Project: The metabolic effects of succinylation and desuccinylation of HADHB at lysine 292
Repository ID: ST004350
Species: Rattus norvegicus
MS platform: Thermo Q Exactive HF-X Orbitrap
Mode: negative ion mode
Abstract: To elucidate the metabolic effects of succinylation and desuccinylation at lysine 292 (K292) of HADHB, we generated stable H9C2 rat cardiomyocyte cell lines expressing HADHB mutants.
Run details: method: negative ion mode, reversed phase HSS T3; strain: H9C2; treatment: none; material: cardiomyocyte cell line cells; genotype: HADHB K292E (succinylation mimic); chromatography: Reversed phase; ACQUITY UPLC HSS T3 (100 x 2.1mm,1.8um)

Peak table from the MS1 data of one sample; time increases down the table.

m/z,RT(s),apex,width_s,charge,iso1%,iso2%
139.0754,221,5.0e5,26,-,-,-
242.1394,221,4.0e5,13,-,-,-
327.9342,221,3.7e5,4,-,-,-
106.0398,222,1.1e6,6,-,-,-
217.1071,222,1.1e6,9,-,-,-
792.9044,223,9.9e5,5,2,94,-
172.1418,223,8.4e5,130,-,-,-
153.0294,223,4.9e5,14,-,-,-
501.1787,223,4.8e5,4,-,-,-
119.0489,223,4.6e5,8,-,-,-
136.0156,223,1.9e6,6,-,-,-
445.6735,223,1.9e6,6,2,38,-
207.0111,223,1.8e6,9,-,-,-
185.1177,223,1.2e6,113,-,-,-
241.1071,223,9.7e5,9,-,-,-
892.3511,223,8.8e5,6,-,-,-
510.3284,223,8.5e5,5,-,-,-
136.0394,224,9.9e5,10,-,-,-
192.9576,224,8.0e5,72,-,-,-
476.1688,225,6.2e5,9,-,-,-
259.1548,225,5.9e5,8,-,-,-
244.1549,225,5.7e5,4,-,-,-
258.1703,225,4.1e5,8,-,-,-
793.9113,225,3.8e5,5,-,-,-
96.0081,225,3.7e5,5,-,-,-
187.0063,226,1.7e6,8,-,-,-
627.3303,226,1.2e6,5,2,52,-
181.0087,226,6.8e5,82,-,-,-
138.0549,226,5.7e5,11,-,-,-
140.9943,227,4.4e5,41,-,-,-
202.0902,227,1.1e6,5,-,-,-
438.1334,227,4.3e5,10,-,-,-
143.9902,227,3.9e5,78,-,-,-
217.0419,228,3.9e5,7,-,-,-
627.8265,229,7.5e5,3,-,-,-
146.0239,229,7.1e5,14,-,-,-
181.0498,229,4.0e5,12,-,-,-
255.0089,230,6.1e5,6,-,-,-
93.0335,230,2.8e6,9,-,-,-
282.9664,230,9.7e5,40,-,-,-
